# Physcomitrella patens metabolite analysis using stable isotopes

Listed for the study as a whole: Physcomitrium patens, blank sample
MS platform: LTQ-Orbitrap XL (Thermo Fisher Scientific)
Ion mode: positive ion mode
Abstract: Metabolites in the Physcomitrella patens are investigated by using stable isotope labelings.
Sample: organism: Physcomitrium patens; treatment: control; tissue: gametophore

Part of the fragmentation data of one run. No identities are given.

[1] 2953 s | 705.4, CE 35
659.2|100.0
687.1|98.9
669.6|98.2
655.3|93.7
443.2|71.9
547.4|67.4
630.4|57.4
643.6|48.3
526.6|45.8
313.5|43.4
432.3|41.9
647.2|40.2
404.8|33.7
452.0|33.3
249.2|33.1
363.0|31.5
589.7|30.8
495.3|30.7
323.9|29.9
592.7|26.9
423.5|25.9
396.5|25.2
445.8|24.5
619.3|24.0
497.3|23.3
593.7|22.1
521.2|21.9
544.8|20.6
393.2|20.3
465.6|18.2
351.4|18.0
575.6|17.6
227.6|17.4
281.9|16.8
212.5|15.7
300.1|15.5

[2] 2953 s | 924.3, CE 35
429.1|100.0
281.2|73.1
429.8|66.9
888.6|66.7
839.5|43.5
907.6|43.0
355.2|35.0
445.2|34.8
835.3|33.9
793.3|29.0
326.2|28.2
666.5|28.0
654.8|27.0
692.5|25.4
889.7|25.3
267.8|25.0
435.5|22.9
462.6|21.0
681.3|20.3
881.7|19.5
840.7|18.4
341.1|18.0
599.5|17.2
893.0|16.5
672.5|15.8
844.4|15.5
356.3|14.0
265.4|14.0
503.1|13.1
392.1|12.7
449.1|12.5
853.5|12.4
734.7|11.4
619.5|11.3
825.4|10.7
726.7|10.4

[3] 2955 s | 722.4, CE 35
704.7|100.0
543.1|97.2
525.3|29.6
703.7|29.2
687.2|28.0
542.4|25.1
686.2|8.6
609.4|7.7
702.5|6.6
706.1|6.1
684.7|4.8
611.4|3.6
610.3|3.0
571.1|2.7
361.2|2.7
623.2|2.6
673.3|2.5
433.5|2.3
335.1|2.2
670.7|2.2
316.4|2.1
666.7|2.0
571.8|1.9
239.1|1.9
513.5|1.7
639.8|1.7
645.8|1.6
672.3|1.6
443.6|1.6
663.4|1.5
661.7|1.5
669.5|1.5
664.2|1.5
654.1|1.5
540.9|1.4
643.6|1.4

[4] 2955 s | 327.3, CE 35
309.2|100.0
249.3|8.3
213.2|7.5
227.1|7.4
129.1|7.2
143.2|4.4
281.2|3.9
291.3|2.8
155.1|2.6
327.2|2.4
111.2|2.2
299.2|2.2
185.2|2.0
198.9|2.0
253.2|1.9
145.2|1.9
157.1|1.8
239.2|1.8
169.3|1.6
139.1|1.5
109.0|1.4
245.1|1.4
183.3|1.4
197.2|1.3
137.3|1.3
97.2|1.3
123.2|1.2
115.2|1.1
95.2|1.1
131.1|1.1
248.7|1.1
141.2|1.1

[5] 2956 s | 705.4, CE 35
593.6|100.0
686.7|66.3
687.4|62.3
431.1|54.5
494.7|54.1
655.3|52.5
533.1|44.3
392.5|40.9
447.0|37.7
638.1|34.3
411.4|31.7
513.2|31.4
386.5|29.9
627.6|29.7
283.2|28.3
507.4|26.6
575.7|24.1
397.4|23.9
606.0|22.2
633.4|22.2
504.8|20.9
631.4|20.9
365.1|20.8
518.3|20.2
573.2|19.7
503.5|19.4
347.5|19.3
515.3|18.1
452.2|17.7
645.5|17.7
525.7|17.6
655.9|17.2
644.3|17.2
493.1|17.0
326.3|16.3
267.1|16.3

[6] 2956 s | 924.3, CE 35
429.0|100.0
341.0|76.4
355.2|56.2
281.2|44.9
905.8|37.5
905.2|36.0
325.2|33.5
599.4|33.3
611.0|24.6
484.5|22.0
812.2|19.1
859.7|17.7
560.3|16.1
906.5|15.7
735.6|15.6
791.6|15.5
887.0|13.6
298.8|13.6
371.2|13.2
623.6|13.1
502.9|12.3
865.1|12.3
794.5|11.4
839.6|10.9
871.4|10.7
518.9|10.5
671.8|10.1
567.1|9.9
798.0|9.9
445.0|9.5
534.9|8.5
879.7|8.5
266.9|8.3
762.5|8.1
864.4|7.8
693.7|7.3

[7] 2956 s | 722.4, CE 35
705.4|100.0
704.5|61.6
611.4|29.1
602.5|21.0
641.4|18.5
688.6|13.4
691.5|12.6
615.6|11.9
661.5|11.0
530.3|11.0
722.7|10.4
579.2|9.7
687.6|9.5
637.7|8.6
367.2|8.4
604.7|8.1
573.7|7.7
555.0|7.6
497.6|7.5
537.3|7.4
425.1|7.3
590.8|6.9
645.3|5.9
651.6|5.6
493.0|5.6
339.8|5.0
625.3|4.9
250.2|4.7
694.5|4.7
662.8|4.6
517.1|4.4
581.6|4.3
499.7|4.3
609.6|4.3
707.2|4.0
269.4|4.0

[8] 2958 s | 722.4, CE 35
704.7|100.0
542.8|77.1
704.0|28.4
687.2|25.1
543.4|23.9
525.4|23.3
702.7|17.0
609.3|5.1
691.1|4.9
433.4|4.7
706.0|4.6
685.1|4.4
673.4|4.2
654.3|4.2
541.4|3.8
670.9|3.1
689.1|3.0
636.4|2.9
610.6|2.8
650.4|2.8
392.4|2.6
506.9|2.5
625.5|2.4
611.6|2.4
279.4|2.4
688.0|2.3
471.4|2.2
669.1|2.1
465.3|2.1
489.0|2.0
667.6|1.9
685.9|1.9
381.0|1.9
655.2|1.9
503.5|1.8
607.5|1.7

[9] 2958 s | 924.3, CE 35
428.9|100.0
888.4|79.2
341.0|37.1
354.9|36.6
905.2|31.1
281.1|26.5
445.1|18.1
891.2|16.6
267.1|16.1
889.1|15.2
371.0|14.6
813.3|14.0
326.8|13.3
381.1|13.3
758.9|13.3
299.1|12.5
839.7|11.6
907.0|11.1
503.0|10.3
840.3|10.2
377.5|8.7
755.4|8.2
325.3|8.2
887.6|7.5
762.5|6.5
789.9|6.3
680.4|6.1
858.3|6.1
878.9|5.4
804.8|5.3
508.7|5.0
307.1|4.9
788.7|4.9
728.5|4.9
389.1|4.6
651.0|4.5

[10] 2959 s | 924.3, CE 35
429.0|100.0
355.1|60.4
889.3|59.2
341.1|46.2
888.4|42.6
430.1|34.0
759.2|23.9
502.9|22.9
325.1|22.4
906.9|22.4
887.3|20.7
371.0|14.3
444.8|14.0
508.3|13.4
602.2|12.8
445.6|12.3
780.7|11.8
267.9|11.0
721.2|10.6
462.9|10.1
409.5|9.6
342.9|9.0
596.4|8.5
356.0|8.0
814.2|7.9
711.7|7.6
381.4|7.6
281.2|7.2
745.4|7.0
646.4|6.8
296.9|6.7
874.4|6.6
532.4|5.6
671.4|5.0
389.0|5.0
523.1|4.9

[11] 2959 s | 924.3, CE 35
429.0|100.0
889.9|75.5
890.8|62.1
430.2|49.0
591.5|37.0
355.3|35.1
907.6|28.9
879.9|28.6
356.1|26.0
281.1|23.0
587.5|22.1
371.0|20.4
325.3|20.1
573.4|19.5
341.1|19.0
825.4|18.2
341.9|16.9
557.4|16.7
851.2|14.8
726.4|14.0
681.4|13.7
598.5|13.2
737.6|12.3
392.2|11.7
600.8|11.6
478.1|11.5
696.4|11.4
342.9|11.2
577.1|10.7
503.7|9.6
267.9|9.5
896.9|8.6
372.1|8.5
695.1|8.4
673.6|8.2
382.3|8.1

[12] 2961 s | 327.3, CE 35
309.2|100.0
310.1|24.4
249.2|8.5
227.2|5.4
213.2|5.2
143.1|4.5
291.2|4.5
129.1|4.4
155.0|3.0
185.2|2.3
111.2|2.3
281.2|2.3
157.2|2.2
267.3|2.0
199.2|2.0
123.2|1.7
282.2|1.6
97.1|1.5
114.3|1.5
292.3|1.5
171.2|1.4
307.4|1.4
296.8|1.4
165.2|1.4
169.1|1.3
186.2|1.3
327.4|1.3
183.2|1.3
133.2|1.2
151.2|1.2
137.1|1.2
95.2|1.2
179.0|1.2
250.1|1.1
141.0|1.1
214.2|1.1

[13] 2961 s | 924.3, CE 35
341.1|100.0
888.8|58.5
429.2|55.6
371.1|54.8
355.2|53.9
840.0|46.5
905.7|43.1
887.7|33.3
923.9|31.7
650.6|30.3
880.7|29.7
325.1|27.6
557.6|21.9
879.5|19.3
445.2|14.5
592.7|14.3
885.4|14.0
695.9|12.7
267.1|12.0
651.6|11.0
386.9|10.3
589.5|10.3
477.6|9.7
403.2|9.5
544.4|9.1
485.2|8.5
425.5|8.3
309.3|8.3
877.9|8.1
502.0|7.8
676.7|7.6
842.5|7.3
849.5|7.3
845.7|6.7
281.1|6.2
576.5|6.2

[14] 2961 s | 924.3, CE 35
430.0|100.0
429.0|70.5
888.8|66.2
889.6|59.8
888.0|58.6
370.9|57.7
355.1|55.3
326.5|40.6
281.3|30.3
519.4|29.2
445.9|29.0
342.0|28.6
871.4|28.5
621.4|25.2
906.7|23.4
838.2|21.2
865.6|20.6
529.4|20.6
789.2|18.7
491.5|18.3
811.2|17.5
467.4|16.7
340.9|16.2
271.2|15.8
358.4|15.7
750.9|15.1
569.4|14.6
524.4|14.4
845.7|12.7
339.3|11.7
773.4|11.6
924.3|10.5
713.4|9.6
724.5|9.0
867.4|7.6
424.2|7.2

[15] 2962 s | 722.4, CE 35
703.4|100.0
690.2|85.3
465.4|68.7
609.6|62.8
704.3|59.7
691.2|50.8
543.3|44.6
687.4|44.5
705.0|42.5
262.8|35.8
525.6|34.8
675.8|33.6
654.3|31.5
577.6|31.3
477.0|29.7
216.7|24.2
388.2|24.0
383.4|23.1
646.6|23.0
621.3|21.5
662.8|21.0
685.5|20.8
488.6|20.3
547.7|20.2
599.5|20.2
561.6|19.7
591.4|19.7
610.3|18.2
439.1|17.3
596.5|17.3
417.1|14.5
469.1|14.4
476.3|14.4
546.4|13.4
395.3|13.2
638.3|12.8

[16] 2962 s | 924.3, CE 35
428.9|100.0
430.0|51.1
327.2|40.7
890.0|40.4
357.5|25.0
281.1|23.6
667.3|23.3
570.3|21.4
356.5|20.6
889.2|20.3
907.5|19.9
430.9|19.8
325.6|19.7
446.0|18.3
521.1|16.5
355.0|16.2
349.2|15.7
328.3|15.0
477.0|14.2
585.1|13.2
879.7|12.6
373.2|12.6
386.4|12.5
867.6|12.3
696.5|10.9
342.6|10.8
908.1|10.6
713.8|9.8
908.8|9.8
389.9|8.7
339.0|8.3
268.1|7.5
729.5|7.2
372.2|6.3
340.8|5.9
763.4|5.5

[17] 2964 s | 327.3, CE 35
309.2|100.0
310.3|17.5
249.3|7.0
213.1|6.0
291.3|5.1
129.1|4.6
227.3|4.1
143.2|3.3
155.1|3.1
226.7|2.5
111.2|2.4
141.2|2.1
199.2|2.1
97.1|2.0
183.1|1.8
267.1|1.8
109.1|1.7
165.2|1.7
281.2|1.6
197.3|1.5
327.1|1.5
248.7|1.4
299.2|1.4
171.2|1.3
169.0|1.2
245.0|1.1

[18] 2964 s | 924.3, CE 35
355.2|100.0
429.1|76.8
341.1|48.5
444.4|43.6
888.6|43.5
905.0|40.1
650.8|32.1
325.1|26.8
365.7|23.9
852.5|22.8
371.1|22.3
416.0|22.3
906.2|21.0
869.7|20.6
790.4|19.4
502.9|19.3
284.5|18.3
849.4|17.2
536.8|16.4
713.9|16.1
887.3|16.0
445.1|15.9
584.7|15.5
566.6|15.2
309.2|14.8
569.6|14.7
823.8|12.3
880.6|12.2
769.7|12.2
623.6|11.8
809.6|11.4
611.4|11.0
267.2|10.7
518.8|10.1
717.1|9.8
774.8|9.7

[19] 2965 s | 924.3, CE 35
429.3|100.0
888.6|66.1
341.1|52.3
428.7|50.7
342.2|36.9
889.8|36.5
280.9|33.7
267.1|21.9
354.9|21.3
656.6|18.6
356.1|18.6
445.2|18.5
371.1|15.8
443.8|14.0
906.5|13.9
808.8|12.7
279.3|12.3
697.3|11.1
326.0|10.9
325.1|9.9
876.4|9.5
681.3|9.2
578.3|8.9
370.2|8.7
712.1|8.7
855.6|8.4
761.4|8.1
617.7|8.0
853.3|7.8
782.3|7.7
835.6|7.6
519.1|7.5
553.3|6.7
828.5|6.6
430.1|6.5
593.7|6.5

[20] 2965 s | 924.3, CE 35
429.0|100.0
889.4|84.7
430.1|76.7
430.9|58.3
371.1|51.9
446.0|49.2
890.5|44.6
355.1|37.4
341.1|36.7
356.1|32.3
907.1|32.3
893.8|27.6
908.5|27.0
769.7|22.4
343.1|21.3
858.1|19.9
780.9|19.5
371.8|15.9
287.2|15.8
327.0|15.3
325.1|15.0
444.7|15.0
811.2|14.7
854.1|13.6
520.8|12.0
502.6|11.7
888.3|10.2
855.7|10.1
876.3|9.2
651.2|8.9
338.2|8.6
569.9|8.4
626.0|8.3
601.2|8.2
784.4|8.1
551.6|7.9

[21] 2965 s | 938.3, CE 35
429.1|100.0
341.0|54.1
355.1|42.3
444.8|39.6
370.8|24.0
281.2|22.9
428.4|20.0
324.9|17.7
919.1|14.6
295.1|11.6
920.0|8.0
888.7|6.6
267.1|6.3
505.1|5.6
705.5|5.6
327.1|5.3
576.3|4.2
371.5|4.2
503.0|4.2
754.1|4.0
415.2|4.0
575.6|3.9
762.8|3.5
901.2|3.4
358.0|3.4
502.3|3.3
710.9|3.1
577.1|2.9
878.6|2.8
487.1|2.7
491.3|2.7
519.2|2.6
865.6|2.5
703.4|2.5
804.1|2.3
855.2|2.3

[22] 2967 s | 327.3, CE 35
309.3|100.0
310.2|22.0
308.7|15.9
249.2|10.0
213.2|7.5
227.0|7.0
129.0|6.1
155.2|4.4
291.2|4.3
281.1|3.8
143.2|3.5
123.2|3.2
199.2|2.3
111.1|2.3
169.1|2.2
327.1|2.1
250.4|2.0
228.1|2.0
157.1|1.9
114.3|1.7
141.1|1.6
183.2|1.6
97.2|1.5
185.2|1.5
139.3|1.3
197.0|1.3
101.2|1.2
267.2|1.2
109.2|1.2
95.2|1.2
131.0|1.2
186.3|1.2
253.2|1.2
299.0|1.1
230.4|1.0
214.2|1.0

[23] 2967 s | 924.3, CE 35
429.1|100.0
355.0|50.1
888.8|21.8
341.0|16.2
281.3|15.5
581.1|12.4
445.0|10.7
576.8|9.9
887.8|9.4
675.8|9.1
653.2|8.6
792.7|8.4
906.8|7.5
614.3|7.0
381.2|6.7
865.6|6.7
863.6|6.3
358.6|5.9
376.3|5.6
295.0|5.6
645.3|4.8
623.3|4.4
370.6|4.3
725.4|4.2
365.5|3.7
839.6|2.9
267.1|2.9
905.4|2.9
503.0|2.3
536.2|2.3
878.4|2.1
619.5|2.1
877.7|1.6
480.5|1.6
572.4|1.4

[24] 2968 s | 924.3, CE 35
428.9|100.0
355.1|72.5
888.5|40.6
906.9|35.0
430.0|33.3
340.9|30.3
267.6|23.5
342.1|22.3
356.1|22.0
873.7|21.7
889.6|19.9
445.0|17.0
857.1|16.3
576.6|12.7
325.0|12.6
804.8|11.1
281.3|11.0
370.8|9.6
669.6|8.0
505.4|7.8
718.8|7.8
750.4|7.6
862.8|7.0
811.6|7.0
837.5|6.6
601.5|5.4
597.3|5.3
491.4|5.2
872.9|5.0
878.4|4.9
863.8|4.8
401.0|4.5
388.9|4.1
501.1|4.0
381.4|3.9
780.5|3.9

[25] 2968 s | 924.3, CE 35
429.9|100.0
357.0|64.5
324.9|62.8
327.0|61.0
428.7|55.7
355.0|52.4
890.1|44.2
890.8|41.1
431.0|33.8
809.3|31.7
415.1|30.8
341.2|30.1
371.0|29.9
888.6|29.8
355.7|27.4
637.4|26.7
880.2|25.7
763.7|23.3
560.2|21.5
783.5|20.7
840.5|20.0
444.8|19.6
326.3|19.3
573.0|18.9
446.5|18.0
812.0|18.0
715.8|17.6
462.5|17.2
836.7|17.1
281.3|16.5
705.6|16.5
356.3|16.4
407.1|15.8
552.2|15.8
328.4|15.4
885.1|15.4

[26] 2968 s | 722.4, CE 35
705.0|100.0
703.8|56.5
703.1|44.9
543.2|40.2
517.1|33.2
722.6|31.6
686.6|29.0
634.5|26.2
626.7|25.4
578.6|24.4
510.5|24.1
490.7|21.4
683.3|20.8
609.5|19.6
673.3|17.4
661.4|17.2
678.2|16.7
539.5|16.2
660.3|16.2
633.5|16.1
694.6|13.5
508.1|12.8
607.5|12.6
654.3|12.5
592.6|12.3
655.3|12.3
525.5|11.4
343.4|11.3
417.4|10.0
623.3|9.5
549.4|8.9
297.3|8.8
323.3|8.6
477.1|8.3
591.3|7.6
649.8|7.3

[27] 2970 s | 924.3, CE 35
429.0|100.0
355.1|47.9
888.7|32.8
341.1|28.5
888.0|26.3
370.9|24.9
444.9|19.0
281.1|14.1
325.1|12.9
502.9|10.7
429.9|6.5
267.1|4.4
518.6|4.2
650.8|3.0
650.1|2.9
298.6|2.8
576.6|2.7
904.7|2.7
889.6|2.6
327.0|2.3
672.5|2.1
780.0|1.9
358.8|1.7
873.4|1.6
871.8|1.6
870.6|1.6
593.2|1.5
741.5|1.5
666.6|1.4
869.4|1.4
265.1|1.4
787.3|1.4
414.8|1.4
627.6|1.4
425.5|1.4
876.7|1.3

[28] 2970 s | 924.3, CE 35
428.9|100.0
430.0|70.6
888.7|66.2
356.3|50.5
341.0|50.2
642.6|35.5
281.1|27.0
355.2|26.5
907.3|22.4
906.5|20.7
736.3|18.3
592.8|17.9
839.7|16.6
372.2|15.8
267.0|14.5
481.5|12.9
778.4|12.8
326.2|12.8
446.0|12.7
371.2|12.3
327.6|11.6
735.2|11.6
296.8|11.5
342.1|11.4
325.1|10.8
709.3|10.4
862.8|9.2
781.4|9.2
687.3|9.1
504.2|8.3
546.2|8.2
343.4|7.9
445.4|7.9
503.1|7.8
893.7|7.5
489.5|7.1

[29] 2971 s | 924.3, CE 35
428.9|100.0
889.2|90.8
357.2|74.3
867.5|55.8
325.2|37.1
430.0|36.7
355.1|35.4
907.3|34.0
502.5|33.1
341.0|29.5
814.6|26.3
890.6|25.6
343.1|23.5
855.7|23.1
761.8|21.0
887.8|19.1
879.3|18.9
527.3|17.2
446.8|15.2
294.4|15.1
576.9|14.9
608.7|14.6
639.3|14.4
326.1|14.1
565.8|14.1
660.3|14.1
587.4|13.5
479.7|13.4
417.5|13.3
657.6|13.1
283.0|13.1
837.6|11.2
536.5|11.1
280.9|10.1
518.7|10.1
697.5|10.0

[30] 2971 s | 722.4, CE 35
704.1|100.0
705.2|84.2
703.3|60.8
574.5|54.2
487.1|42.4
644.1|40.5
676.6|40.0
547.4|26.7
611.5|26.3
408.9|25.4
607.6|23.6
505.5|22.4
687.2|21.4
489.4|20.6
506.8|20.2
577.3|20.1
485.4|19.5
235.4|19.1
534.4|17.4
404.9|17.4
722.6|16.3
533.0|16.1
317.3|15.7
261.3|14.3
658.7|13.7
471.1|13.0
695.0|9.2
497.4|8.8
220.4|8.6
673.0|8.4
634.0|7.9
647.5|7.9
519.2|7.5
424.1|7.0
459.6|6.7
420.5|6.1

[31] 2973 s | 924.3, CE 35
428.9|100.0
355.0|48.5
888.5|32.6
341.1|21.8
370.9|19.4
325.0|13.7
445.2|12.4
502.9|11.2
281.1|9.8
518.7|7.3
267.1|7.2
887.6|6.9
444.5|6.2
650.2|4.5
430.0|3.5
576.4|3.0
358.6|2.9
327.1|2.4
415.0|2.3
889.3|2.3
371.6|2.2
840.7|1.6
565.6|1.3
342.1|1.3
871.9|1.3
297.1|1.3
904.3|1.1
867.6|1.1
696.6|1.0
881.7|1.0

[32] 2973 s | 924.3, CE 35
429.0|100.0
889.3|77.4
429.9|50.7
888.0|41.8
355.1|26.3
267.0|23.5
890.0|21.8
444.6|20.5
327.1|20.3
341.2|20.3
649.6|14.7
513.5|12.7
371.1|11.3
535.6|9.7
828.4|9.2
871.9|9.1
700.8|8.3
281.2|8.0
343.4|7.9
325.1|7.6
520.4|7.3
727.4|7.0
326.0|6.8
549.6|6.6
857.2|6.6
736.1|5.8
906.6|5.6
797.9|5.3
629.2|4.6
799.6|4.3
907.4|4.2
667.1|4.0
851.3|3.7
653.5|3.7
862.7|3.6
583.8|3.6

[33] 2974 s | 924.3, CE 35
890.3|100.0
429.1|55.0
430.9|30.7
887.4|27.2
907.6|25.8
502.8|25.4
372.1|25.0
340.9|23.8
444.8|22.2
519.6|20.1
370.9|18.1
328.1|15.7
697.4|15.7
682.0|15.5
281.3|13.8
562.4|12.8
685.6|12.7
429.9|12.2
327.2|12.0
703.6|11.7
447.1|11.6
811.8|11.3
607.2|10.9
625.4|10.1
889.0|9.3
756.2|9.2
673.2|9.0
342.1|8.4
894.4|8.3
470.5|8.3
355.1|8.2
342.9|8.2
583.9|7.7
677.1|7.5
891.4|7.5
326.2|7.0

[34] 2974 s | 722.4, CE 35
705.3|100.0
663.4|78.4
703.4|55.2
548.4|50.8
507.6|47.7
704.4|39.9
529.6|34.2
407.2|31.5
591.2|29.1
672.6|27.0
610.5|26.1
306.5|26.0
637.8|26.0
255.4|25.8
627.9|25.5
463.1|21.8
455.6|20.5
321.7|19.8
509.5|19.7
670.7|19.6
449.5|18.8
408.2|18.5
515.2|18.4
609.4|18.2
543.0|18.1
600.9|16.7
421.0|16.3
605.4|16.3
607.2|16.2
685.3|15.8
674.5|15.6
616.0|15.4
687.5|14.6
589.5|13.9
539.4|12.9
327.3|12.3

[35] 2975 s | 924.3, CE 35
428.9|100.0
355.1|47.3
341.1|26.5
888.7|24.6
888.0|22.1
444.8|19.1
371.0|13.4
281.2|12.7
325.1|12.5
267.1|9.0
502.9|8.0
518.7|7.0
576.4|4.8
430.1|4.2
650.4|3.3
905.5|2.9
869.5|2.7
889.7|2.5
298.8|2.2
871.3|1.8
892.9|1.8
904.2|1.6
852.2|1.5
886.2|1.4
872.6|1.3
780.0|1.2
613.2|1.2
372.2|1.2
451.1|1.2
891.7|1.2
666.2|1.2
282.3|1.1
629.2|1.1
296.9|1.1
877.4|1.1
415.0|1.0

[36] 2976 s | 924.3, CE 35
429.1|100.0
355.1|92.3
444.9|60.7
888.4|40.6
370.8|35.0
430.2|33.0
889.5|31.1
341.0|24.7
681.6|22.9
865.8|22.1
281.2|13.9
653.3|13.2
864.3|13.1
289.3|12.4
356.1|12.0
369.0|12.0
907.1|11.7
326.3|10.9
815.6|9.8
371.9|9.8
268.2|9.4
359.5|8.7
284.7|8.2
665.3|8.2
643.5|7.9
503.1|7.7
583.6|7.6
565.7|7.2
755.3|6.8
785.4|6.7
462.6|6.6
763.2|6.4
894.9|6.1
415.0|5.9
853.9|5.7
553.2|5.3

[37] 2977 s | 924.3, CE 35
429.0|100.0
889.4|89.8
890.5|51.5
430.0|50.4
356.1|38.7
281.5|25.4
907.6|23.9
827.5|21.1
357.1|20.0
341.2|19.7
873.6|15.1
703.0|14.1
597.6|13.8
908.3|12.8
685.3|12.2
645.7|11.9
447.5|11.3
342.2|10.4
444.5|10.0
608.5|9.6
324.4|9.5
653.7|9.4
355.0|8.9
282.2|8.7
813.9|8.5
327.3|8.5
709.7|8.2
798.6|8.2
292.3|7.6
416.0|7.6
607.9|7.2
372.0|7.2
549.4|7.0
684.1|6.3
866.8|6.3
841.2|6.0

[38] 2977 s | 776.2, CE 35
503.0|100.0
281.1|88.8
740.8|65.5
740.1|46.4
429.1|40.3
355.2|39.8
371.0|36.6
341.1|30.3
444.8|29.3
267.1|24.8
325.3|24.3
518.9|22.9
297.0|21.1
757.5|15.3
502.4|14.2
758.6|13.2
248.9|13.0
759.3|11.9
739.5|11.3
675.5|11.2
701.2|11.0
373.0|10.4
730.8|10.0
733.8|9.6
716.9|8.0
358.5|7.9
428.5|7.9
488.5|7.9
446.5|7.8
235.3|7.7
729.7|7.3
460.9|6.5
655.2|6.5
251.2|6.4
694.1|6.3
664.5|6.3

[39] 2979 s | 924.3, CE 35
428.9|100.0
355.1|51.5
888.4|48.1
341.1|28.2
371.0|19.4
444.9|19.2
325.1|14.0
281.1|11.7
502.9|8.6
267.1|6.8
518.7|5.0
576.6|4.8
889.4|4.7
650.1|4.4
358.7|2.9
887.5|2.9
327.1|2.0
905.5|2.0
429.8|1.8
904.5|1.7
707.9|1.7
415.2|1.5
297.0|1.5
326.3|1.4
886.7|1.4
870.0|1.3
863.7|1.2
785.0|1.1
299.1|1.1

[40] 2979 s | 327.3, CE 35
309.1|100.0
249.2|8.2
227.2|7.1
129.1|4.9
213.2|4.7
143.1|3.4
291.2|2.9
111.2|2.7
281.1|2.7
155.2|2.6
157.2|2.4
169.1|2.4
326.9|2.3
199.0|2.0
109.2|2.0
123.2|1.8
137.2|1.7
230.8|1.6
183.2|1.2
185.1|1.2
133.0|1.2
95.2|1.2
299.4|1.1
195.4|1.0
97.2|1.0
